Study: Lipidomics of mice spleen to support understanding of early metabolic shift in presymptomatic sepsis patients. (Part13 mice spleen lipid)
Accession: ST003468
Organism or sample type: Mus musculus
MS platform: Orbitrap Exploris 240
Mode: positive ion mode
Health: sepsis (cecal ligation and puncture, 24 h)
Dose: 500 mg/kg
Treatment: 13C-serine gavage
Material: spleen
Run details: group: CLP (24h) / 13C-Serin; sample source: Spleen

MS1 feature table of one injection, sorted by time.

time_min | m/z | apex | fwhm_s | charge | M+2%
9.72 | 1370.094 | 6.7e5 | 7 | 1 | 59
9.72 | 371.240 | 4.6e5 | 47 | - | -
9.72 | 1163.233 | 3.3e5 | 10 | - | -
9.72 | 523.519 | 2.9e5 | 10 | - | -
9.74 | 720.550 | 6.7e5 | 11 | 1 | -
9.74 | 865.641 | 3.8e5 | 11 | - | -
9.74 | 476.307 | 2.0e5 | 41 | - | -
9.75 | 810.678 | 1.4e6 | 8 | - | -
9.75 | 778.576 | 7.6e5 | 11 | - | -
9.75 | 1160.234 | 4.6e5 | 8 | 1 | -
9.75 | 660.488 | 2.8e5 | 8 | - | -
9.75 | 831.506 | 2.7e5 | 10 | - | -
9.75 | 558.422 | 2.2e5 | 28 | - | -
9.75 | 331.248 | 2.1e5 | 43 | - | -
9.76 | 927.269 | 7.5e5 | 10 | - | -
9.76 | 900.572 | 5.9e5 | 10 | 1 | -
9.76 | 647.457 | 5.8e5 | 7 | 1 | -
9.76 | 1132.202 | 3.2e5 | 7 | 1 | 65
9.76 | 918.560 | 2.4e5 | 9 | - | -
9.77 | 829.577 | 4.8e5 | 7 | 2 | -
9.77 | 202.653 | 3.6e5 | 10 | - | -
9.77 | 851.561 | 2.8e5 | 10 | - | -
9.77 | 929.270 | 2.6e5 | 7 | - | -
9.77 | 820.551 | 2.4e5 | 6 | 2 | -
9.77 | 866.645 | 2.4e5 | 9 | - | -
9.77 | 854.637 | 2.2e5 | 4 | - | -
9.77 | 1004.256 | 2.0e5 | 14 | - | -
9.78 | 814.535 | 1.6e6 | 9 | 1 | 21
9.78 | 925.271 | 1.4e6 | 11 | - | -
9.78 | 1104.171 | 1.4e6 | 9 | 1 | 100
9.78 | 894.555 | 7.7e5 | 11 | 1 | -
9.78 | 424.778 | 6.5e5 | 6 | 2 | -
9.78 | 869.652 | 4.8e5 | 8 | - | -
9.78 | 1162.234 | 4.7e5 | 8 | - | -
9.78 | 994.557 | 3.6e5 | 9 | - | -
9.78 | 966.561 | 3.1e5 | 9 | 1 | -
9.78 | 1109.169 | 2.7e5 | 9 | - | -
9.78 | 810.096 | 2.1e5 | 5 | - | -
9.78 | 202.647 | 2.1e5 | 12 | - | -
9.79 | 924.270 | 1.5e6 | 12 | - | -
9.79 | 830.502 | 5.3e5 | 9 | - | -
9.79 | 883.688 | 4.0e5 | 7 | 1 | -
9.79 | 890.539 | 3.4e5 | 7 | - | -
9.79 | 821.588 | 3.4e5 | 7 | 2 | -
9.79 | 892.542 | 3.3e5 | 11 | 1 | -
9.79 | 802.572 | 2.8e5 | 8 | - | -
9.79 | 482.493 | 2.7e5 | 11 | - | -
9.79 | 969.570 | 2.4e5 | 12 | 1 | -
9.79 | 1261.377 | 2.2e5 | 5 | - | -
9.79 | 818.079 | 2.1e5 | 7 | - | -
9.80 | 824.556 | 1.1e6 | 9 | 1 | 28
9.80 | 779.575 | 4.3e5 | 10 | - | -
9.80 | 917.557 | 3.7e5 | 10 | - | -
9.80 | 836.514 | 3.7e5 | 8 | - | -
9.80 | 898.490 | 2.9e5 | 10 | - | -
9.80 | 876.503 | 2.8e5 | 8 | - | -
9.80 | 833.086 | 2.7e5 | 11 | - | -
9.80 | 716.436 | 2.0e5 | 16 | - | -
9.81 | 877.158 | 7.7e5 | 9 | - | -
9.81 | 628.194 | 2.9e5 | 44 | - | -
9.82 | 868.652 | 3.5e5 | 11 | - | -
9.82 | 962.539 | 2.8e5 | 11 | 1 | -
9.82 | 817.576 | 2.2e5 | 7 | - | -
9.82 | 412.778 | 2.1e5 | 11 | - | -
9.83 | 890.281 | 1.1e6 | 10 | 1 | 74
9.83 | 222.112 | 2.5e5 | 77 | - | -
9.83 | 556.442 | 2.4e5 | 73 | - | -
9.83 | 870.656 | 2.0e5 | 10 | - | -
9.84 | 839.626 | 7.4e5 | 11 | - | -
9.84 | 920.201 | 6.3e5 | 6 | 1 | -
9.84 | 790.612 | 5.6e5 | 10 | - | -
9.84 | 909.201 | 3.2e5 | 5 | - | -
9.84 | 862.251 | 3.2e5 | 7 | - | -
9.84 | 870.551 | 2.8e5 | 12 | - | -
9.86 | 901.136 | 7.0e5 | 9 | 1 | -
9.86 | 236.168 | 2.4e5 | 32 | - | -
9.86 | 760.465 | 2.1e5 | 20 | - | -
9.86 | 876.569 | 2.1e5 | 7 | - | -
9.87 | 950.249 | 2.3e6 | 9 | 1 | 80
9.87 | 915.117 | 1.5e6 | 9 | 1 | 92
9.87 | 858.599 | 6.8e5 | 10 | 1 | -
9.87 | 900.136 | 6.6e5 | 9 | - | -
9.87 | 878.159 | 6.5e5 | 10 | 1 | 55
9.87 | 818.567 | 6.1e5 | 9 | 1 | -
9.87 | 820.621 | 4.7e5 | 23 | - | -
9.88 | 899.140 | 6.2e5 | 9 | - | -
9.88 | 910.205 | 2.4e5 | 7 | - | -
9.88 | 874.572 | 2.2e5 | 8 | - | -
9.90 | 809.654 | 5.4e5 | 11 | - | -
9.90 | 908.201 | 2.4e5 | 5 | - | -
9.90 | 903.140 | 2.2e5 | 7 | - | -
9.91 | 692.523 | 7.3e5 | 11 | 1 | 20
9.91 | 1073.235 | 4.1e5 | 11 | - | -
9.92 | 850.251 | 5.2e5 | 15 | 1 | 65
9.93 | 815.214 | 5.9e5 | 9 | 1 | 65
9.93 | 702.544 | 2.7e5 | 15 | - | -
9.93 | 821.627 | 2.2e5 | 11 | - | -
9.94 | 1072.234 | 3.8e5 | 9 | - | -
9.94 | 1074.234 | 3.6e5 | 9 | 1 | -
9.94 | 1049.204 | 2.0e5 | 11 | 1 | -
9.96 | 1100.267 | 3.5e5 | 11 | - | -
9.96 | 282.905 | 2.7e5 | 36 | - | -
9.97 | 1101.265 | 4.2e5 | 11 | 1 | 63
10.01 | 796.621 | 8.6e5 | 21 | 1 | 14
10.03 | 568.566 | 2.2e5 | 9 | 1 | -
10.06 | 1032.278 | 3.4e5 | 12 | 1 | 27
10.06 | 782.608 | 2.8e5 | 15 | 1 | -
10.06 | 1056.625 | 2.1e5 | 15 | 1 | 46
10.08 | 1058.311 | 4.3e5 | 11 | 1 | 86
10.09 | 1002.247 | 5.4e5 | 11 | 1 | 87
10.09 | 733.622 | 4.5e5 | 12 | 1 | -
10.10 | 750.544 | 1.3e6 | 12 | 1 | -
10.11 | 760.238 | 6.9e5 | 12 | 1 | 53
10.11 | 1031.279 | 3.8e5 | 14 | - | -
10.11 | 728.556 | 2.1e5 | 12 | 1 | -
10.12 | 1044.294 | 3.7e5 | 10 | 1 | 39
10.13 | 749.589 | 7.4e5 | 12 | - | -
10.13 | 768.554 | 6.1e5 | 10 | 1 | -
10.15 | 1030.280 | 4.9e5 | 13 | - | -
10.15 | 818.609 | 3.1e5 | 11 | - | -
10.15 | 546.525 | 2.4e5 | 9 | 1 | -
10.16 | 1026.283 | 1.1e6 | 10 | 1 | -
10.16 | 990.188 | 3.7e5 | 11 | 1 | 76
10.16 | 586.519 | 3.2e5 | 9 | 1 | -
10.17 | 794.606 | 1.7e6 | 10 | 1 | -
10.17 | 748.586 | 1.5e6 | 13 | - | -
10.17 | 1040.300 | 9.7e5 | 11 | 1 | 91
10.17 | 726.543 | 8.2e5 | 11 | 1 | -
10.17 | 564.535 | 5.3e5 | 9 | 1 | -
10.17 | 1025.260 | 1.9e5 | 11 | - | -
10.18 | 1005.167 | 9.2e5 | 9 | 1 | 91
10.18 | 824.557 | 7.7e5 | 9 | 1 | 18
10.18 | 870.553 | 5.8e5 | 11 | 1 | 19
10.18 | 750.588 | 4.5e5 | 9 | 1 | -
10.18 | 728.604 | 3.8e5 | 9 | 1 | -
10.18 | 989.186 | 3.0e5 | 9 | - | -
10.18 | 1011.250 | 2.6e5 | 8 | - | -
10.18 | 967.212 | 2.5e5 | 9 | 1 | 81
10.18 | 844.652 | 2.0e5 | 5 | - | -
10.19 | 1043.300 | 5.3e5 | 11 | - | -
10.19 | 835.604 | 2.4e5 | 13 | - | -
10.19 | 942.561 | 2.1e5 | 9 | 1 | -
10.20 | 938.539 | 2.2e5 | 11 | 1 | -
10.21 | 876.572 | 2.5e5 | 9 | 1 | -
10.22 | 720.545 | 5.4e5 | 14 | - | -
10.22 | 412.778 | 3.0e5 | 10 | - | -
10.24 | 834.599 | 3.7e5 | 18 | - | -
10.24 | 740.517 | 2.6e5 | 12 | 1 | -
10.26 | 719.542 | 1.7e6 | 14 | - | -
10.26 | 810.654 | 2.0e5 | 13 | - | -
10.27 | 757.551 | 1.9e5 | 10 | - | -
10.28 | 1072.234 | 6.4e5 | 11 | - | -
10.29 | 862.632 | 7.9e5 | 14 | 1 | -
10.29 | 1086.248 | 3.0e5 | 9 | 1 | -
10.30 | 728.230 | 4.1e5 | 10 | - | -
10.30 | 729.230 | 3.2e5 | 9 | 1 | 40
10.32 | 1100.266 | 1.5e6 | 9 | 1 | 96
10.32 | 1073.235 | 6.1e5 | 13 | 1 | -
10.32 | 1088.248 | 3.1e5 | 11 | 1 | 37
10.38 | 776.559 | 2.7e5 | 13 | - | -
10.39 | 350.893 | 2.3e5 | 34 | - | -
10.40 | 802.284 | 1.2e6 | 7 | 1 | -
10.40 | 805.285 | 3.2e5 | 6 | - | -
10.40 | 1132.202 | 2.4e5 | 5 | 1 | 69
10.41 | 214.918 | 2.3e5 | 59 | - | -
10.41 | 936.567 | 1.9e5 | 3 | - | -
10.42 | 1104.171 | 7.4e5 | 11 | 1 | 103
10.42 | 982.312 | 5.8e5 | 10 | - | -
10.42 | 1161.233 | 4.7e5 | 7 | 1 | 73
10.42 | 761.239 | 4.1e5 | 14 | - | -
10.43 | 890.282 | 7.3e5 | 10 | 1 | 86
10.43 | 926.252 | 7.2e5 | 7 | 1 | -
10.43 | 859.147 | 6.1e5 | 10 | - | -
10.43 | 850.241 | 2.5e5 | 3 | - | -
10.43 | 258.098 | 2.1e5 | 4 | - | -
10.44 | 804.284 | 5.5e5 | 9 | - | -
10.44 | 744.260 | 4.2e5 | 7 | - | -
10.44 | 820.584 | 2.5e5 | 7 | - | -
10.45 | 860.237 | 5.6e5 | 10 | - | -
10.45 | 1160.232 | 5.3e5 | 8 | - | -
10.45 | 984.312 | 4.6e5 | 5 | 1 | -
10.45 | 955.282 | 3.8e5 | 7 | - | -
10.46 | 839.173 | 5.8e5 | 9 | 1 | 93
10.46 | 928.249 | 5.3e5 | 10 | - | -
10.46 | 861.236 | 5.0e5 | 10 | - | -
10.46 | 440.358 | 2.7e5 | 7 | - | -
10.46 | 239.149 | 2.6e5 | 6 | - | -
10.48 | 893.283 | 3.1e5 | 5 | - | -
10.49 | 745.622 | 1.1e6 | 10 | 1 | -
10.49 | 880.263 | 4.9e5 | 8 | - | -
10.49 | 788.030 | 4.5e5 | 5 | - | -
10.49 | 848.235 | 3.9e5 | 6 | - | -
10.49 | 745.261 | 3.8e5 | 6 | - | -
10.49 | 484.384 | 2.4e5 | 16 | - | -
10.50 | 371.101 | 8.1e5 | 20 | - | -
10.50 | 1007.286 | 6.8e5 | 12 | - | -
10.50 | 304.300 | 3.3e5 | 15 | - | -
10.50 | 432.280 | 2.8e5 | 8 | - | -
10.50 | 509.585 | 2.7e5 | 5 | - | -
10.50 | 438.379 | 2.5e5 | 45 | - | -
10.51 | 1031.318 | 1.7e6 | 12 | 1 | -
10.51 | 806.503 | 8.7e5 | 12 | - | -
10.51 | 1012.305 | 8.1e5 | 8 | 1 | 68
10.51 | 841.217 | 6.0e5 | 7 | - | -
10.51 | 822.191 | 4.5e5 | 7 | - | -
10.51 | 782.569 | 4.3e5 | 12 | - | -
10.51 | 242.121 | 3.2e5 | 12 | - | -
10.51 | 297.083 | 2.8e5 | 63 | - | -
10.52 | 299.062 | 1.5e6 | 11 | - | -
10.52 | 963.253 | 1.5e6 | 7 | 1 | -
10.52 | 203.081 | 9.5e5 | 11 | - | -
10.52 | 772.566 | 7.3e5 | 11 | - | -
10.52 | 249.576 | 5.3e5 | 10 | - | -
10.52 | 249.826 | 4.5e5 | 10 | - | -
10.52 | 726.540 | 4.2e5 | 13 | - | -
10.52 | 445.120 | 3.7e5 | 13 | - | -
10.53 | 355.070 | 1.8e6 | 9 | 1 | 33
10.53 | 359.029 | 1.6e6 | 10 | 1 | -
10.53 | 268.978 | 1.1e6 | 10 | - | -
10.53 | 285.010 | 8.2e5 | 8 | - | -
10.53 | 792.543 | 7.2e5 | 10 | - | -
10.53 | 249.568 | 4.6e5 | 9 | - | -
10.53 | 867.471 | 3.5e5 | 8 | - | -
10.54 | 999.180 | 1.9e6 | 9 | 1 | 56
10.54 | 965.253 | 1.8e6 | 8 | 1 | -
10.54 | 203.086 | 1.6e6 | 10 | - | -
10.54 | 1039.314 | 1.4e6 | 13 | - | -
10.54 | 683.491 | 1.2e6 | 10 | - | -
10.54 | 841.644 | 1.0e6 | 10 | 1 | -
10.54 | 1000.112 | 7.3e5 | 8 | - | -
10.54 | 1432.005 | 6.7e5 | 5 | - | -
10.54 | 983.264 | 6.0e5 | 9 | - | -
10.54 | 849.506 | 5.8e5 | 6 | - | -
10.54 | 250.075 | 4.8e5 | 9 | - | -
10.54 | 709.557 | 4.2e5 | 5 | - | -
10.54 | 341.018 | 4.2e5 | 7 | - | -
10.54 | 770.607 | 3.8e5 | 6 | - | -
10.54 | 223.064 | 3.8e5 | 35 | - | -
10.54 | 227.452 | 3.6e5 | 6 | - | -
10.55 | 1048.202 | 6.0e5 | 12 | - | -
10.55 | 779.594 | 5.8e5 | 8 | - | -
10.55 | 308.026 | 5.6e5 | 8 | - | -
10.55 | 429.089 | 5.2e5 | 12 | - | -
10.55 | 853.508 | 4.8e5 | 10 | - | -
10.55 | 701.370 | 4.8e5 | 5 | - | -
10.55 | 807.508 | 4.7e5 | 12 | - | -
10.55 | 415.037 | 4.6e5 | 6 | - | -
10.55 | 1431.002 | 4.4e5 | 5 | - | -
10.55 | 848.616 | 4.2e5 | 10 | - | -
10.56 | 694.496 | 1.8e6 | 11 | 1 | -
10.56 | 1025.300 | 1.2e6 | 13 | - | -
10.56 | 812.518 | 1.1e6 | 13 | 1 | -
10.56 | 225.043 | 6.2e5 | 9 | - | -
10.56 | 227.022 | 5.1e5 | 5 | - | -
10.56 | 281.051 | 3.9e5 | 10 | - | -
10.56 | 249.819 | 2.9e5 | 10 | - | -
10.57 | 848.506 | 9.6e5 | 8 | - | -
10.57 | 967.248 | 5.7e5 | 13 | - | -
10.58 | 1347.882 | 2.2e6 | 8 | 1 | 49
10.58 | 791.539 | 1.8e6 | 13 | - | -
10.58 | 1384.973 | 1.4e6 | 8 | 1 | 57
10.58 | 778.589 | 1.2e6 | 8 | - | -
10.58 | 852.508 | 9.8e5 | 12 | - | -
10.58 | 874.487 | 6.5e5 | 12 | - | -
10.58 | 748.543 | 5.4e5 | 6 | - | -
10.59 | 721.507 | 1.4e6 | 12 | - | -
10.59 | 1363.855 | 1.1e6 | 6 | 1 | 56
10.59 | 737.460 | 7.7e5 | 10 | - | -
10.59 | 839.634 | 5.4e5 | 14 | - | -
10.59 | 1413.007 | 4.5e5 | 5 | - | -
10.59 | 936.462 | 2.9e5 | 5 | - | -
10.60 | 749.588 | 1.7e6 | 12 | - | -
10.60 | 1399.879 | 4.0e5 | 3 | - | -
10.60 | 283.175 | 3.5e5 | 14 | - | -
10.62 | 452.394 | 2.1e5 | 4 | - | -
10.63 | 687.442 | 1.7e6 | 10 | 1 | -
10.64 | 734.529 | 2.7e5 | 5 | - | -
10.64 | 924.270 | 2.7e5 | 45 | - | -
10.64 | 476.306 | 2.4e5 | 58 | - | -
10.64 | 463.131 | 1.9e5 | 47 | - | -
10.65 | 816.550 | 4.2e5 | 7 | - | -
10.65 | 925.271 | 3.2e5 | 25 | - | -
10.66 | 1044.321 | 4.0e5 | 2 | - | -
10.66 | 610.625 | 2.2e5 | 11 | - | -
10.66 | 242.121 | 2.0e5 | 150 | - | -
10.67 | 684.203 | 2.7e5 | 9 | 1 | -
10.68 | 776.559 | 2.7e5 | 6 | - | -
10.68 | 432.280 | 2.1e5 | 108 | - | -
10.69 | 537.535 | 2.8e5 | 10 | - | -
10.69 | 926.269 | 2.5e5 | 40 | - | -
10.70 | 820.622 | 1.2e6 | 12 | 1 | -
10.70 | 818.601 | 2.4e5 | 6 | - | -
10.72 | 282.905 | 3.1e5 | 149 | - | -
10.72 | 214.918 | 2.3e5 | 150 | - | -
10.74 | 988.235 | 1.3e6 | 10 | 1 | 22
10.74 | 1012.262 | 5.6e5 | 9 | 1 | 94
10.75 | 540.535 | 8.4e5 | 10 | 1 | 11
10.75 | 1042.304 | 3.0e5 | 7 | - | -
10.75 | 562.517 | 2.0e5 | 10 | 1 | -
10.76 | 790.613 | 1.9e5 | 15 | - | -
10.79 | 744.591 | 6.8e5 | 14 | 1 | -
10.89 | 776.607 | 2.5e5 | 19 | - | -
10.90 | 855.150 | 2.2e5 | 9 | 1 | 72
10.91 | 862.251 | 7.2e5 | 9 | - | -
10.91 | 864.250 | 4.8e5 | 9 | - | -
10.92 | 822.637 | 2.1e6 | 15 | 1 | 14
10.92 | 775.604 | 8.9e5 | 21 | - | -
10.92 | 817.194 | 2.1e5 | 9 | - | -
10.94 | 877.267 | 2.0e5 | 9 | - | -
10.94 | 1040.322 | 1.9e5 | 22 | - | -
10.95 | 863.252 | 5.1e5 | 10 | - | -
10.95 | 865.251 | 2.6e5 | 10 | - | -
10.95 | 876.267 | 2.2e5 | 10 | - | -
10.96 | 774.601 | 1.7e6 | 22 | - | -
10.96 | 766.536 | 6.7e5 | 11 | - | -
10.96 | 742.573 | 5.9e5 | 13 | 1 | -
10.96 | 1105.172 | 2.4e5 | 15 | - | -
10.96 | 1104.172 | 2.0e5 | 17 | - | -
10.96 | 910.216 | 2.0e5 | 11 | 1 | -
10.98 | 828.507 | 2.4e5 | 10 | - | -
10.99 | 794.607 | 9.4e5 | 13 | 1 | -
10.99 | 836.617 | 9.4e5 | 13 | 1 | -
10.99 | 767.538 | 3.2e5 | 11 | - | -
11.00 | 771.571 | 2.9e5 | 17 | - | -
11.00 | 834.599 | 2.8e5 | 13 | 1 | -
11.00 | 1106.170 | 2.5e5 | 14 | - | -
11.01 | 371.240 | 3.6e5 | 17 | 1 | -
11.05 | 879.245 | 3.8e5 | 9 | 1 | 37
11.05 | 236.168 | 2.0e5 | 20 | - | -
11.06 | 774.541 | 6.1e5 | 11 | 1 | -
11.07 | 878.245 | 3.7e5 | 11 | - | -
11.07 | 790.507 | 2.0e5 | 10 | 1 | -
11.08 | 798.541 | 4.4e5 | 11 | 1 | -
11.08 | 300.145 | 4.0e5 | 154 | - | -
11.10 | 768.589 | 9.1e5 | 13 | - | -
11.10 | 746.694 | 2.3e5 | 15 | 1 | -
11.11 | 784.561 | 2.0e5 | 12 | 1 | -
11.13 | 769.592 | 4.4e5 | 13 | - | -
11.14 | 670.188 | 1.9e6 | 11 | 1 | 51
11.16 | 774.253 | 4.7e5 | 10 | 1 | 56
11.17 | 1072.234 | 4.9e5 | 24 | 1 | 99
11.18 | 968.205 | 8.0e5 | 10 | 1 | 78
11.18 | 1101.266 | 8.0e5 | 22 | 1 | 69
11.18 | 782.569 | 2.2e5 | 13 | - | -
11.18 | 802.575 | 2.0e5 | 11 | 1 | -
11.19 | 971.204 | 3.8e5 | 11 | 1 | 28
11.20 | 1044.204 | 2.3e6 | 27 | 1 | 97
11.20 | 1086.249 | 2.4e5 | 23 | 1 | 88
11.22 | 1100.266 | 7.8e5 | 22 | - | -
11.24 | 800.617 | 3.7e5 | 23 | - | -
11.27 | 838.632 | 1.5e6 | 21 | 1 | 18
11.28 | 824.616 | 8.4e5 | 13 | 1 | 16
11.37 | 778.572 | 1.4e6 | 29 | 1 | -
11.40 | 819.192 | 2.7e5 | 11 | 1 | -
11.42 | 862.251 | 1.1e6 | 9 | 1 | 69
11.43 | 856.150 | 5.6e5 | 10 | 1 | -
11.45 | 817.193 | 4.0e5 | 10 | 1 | -
11.47 | 712.289 | 1.2e6 | 10 | 1 | 51
11.47 | 855.150 | 6.6e5 | 10 | - | -
11.47 | 876.267 | 2.0e5 | 10 | - | -
11.54 | 1059.257 | 2.3e5 | 11 | 1 | 61
11.56 | 772.621 | 1.7e6 | 20 | 1 | 12
11.56 | 1058.256 | 2.2e5 | 12 | - | -
11.58 | 754.575 | 8.1e5 | 12 | 1 | 14
11.60 | 984.237 | 6.9e5 | 13 | 1 | 89
11.62 | 864.648 | 3.5e5 | 16 | 1 | -
11.66 | 822.637 | 5.8e5 | 17 | - | -
11.70 | 774.253 | 3.6e5 | 19 | 1 | 52
11.70 | 766.612 | 2.3e5 | 16 | 1 | -
11.72 | 708.512 | 9.3e5 | 18 | 1 | 15
11.72 | 664.457 | 8.3e5 | 12 | 1 | 6
11.72 | 722.529 | 5.4e5 | 15 | 1 | -
11.72 | 823.641 | 3.0e5 | 17 | - | -
11.72 | 1104.265 | 2.1e5 | 18 | - | -
11.76 | 702.544 | 1.9e6 | 13 | 1 | 11
11.76 | 663.454 | 1.8e6 | 12 | - | -
11.76 | 800.616 | 6.9e5 | 13 | 1 | 16
11.76 | 1100.266 | 5.4e5 | 20 | 1 | 100
11.80 | 1044.204 | 1.7e6 | 17 | 1 | 95
11.80 | 794.569 | 1.2e6 | 12 | 1 | 19
11.81 | 780.590 | 5.3e5 | 15 | 1 | 16
11.82 | 770.569 | 2.3e6 | 12 | 1 | 16
11.82 | 1047.202 | 1.0e6 | 17 | 1 | 29
11.82 | 1072.234 | 3.4e5 | 18 | 1 | -
11.87 | 1074.234 | 3.3e5 | 19 | - | -
11.93 | 1136.254 | 2.0e5 | 13 | 1 | -
11.96 | 841.643 | 1.9e5 | 12 | - | -
11.97 | 1135.255 | 2.1e5 | 11 | - | -
11.98 | 825.649 | 2.2e5 | 11 | 1 | -
11.99 | 774.540 | 1.1e6 | 13 | 1 | 15
11.99 | 796.524 | 3.1e5 | 12 | 1 | -
11.99 | 858.493 | 2.4e5 | 13 | - | -
12.00 | 790.508 | 3.4e5 | 12 | - | -
12.01 | 812.617 | 2.6e5 | 15 | 1 | -
12.02 | 788.269 | 5.2e5 | 11 | 1 | 60
12.02 | 799.640 | 1.9e5 | 18 | - | -
12.06 | 772.621 | 1.5e6 | 17 | 1 | 14
12.06 | 862.632 | 2.4e5 | 13 | - | -
12.08 | 864.648 | 3.5e5 | 18 | 1 | 21
12.09 | 785.653 | 9.2e5 | 14 | 1 | 19
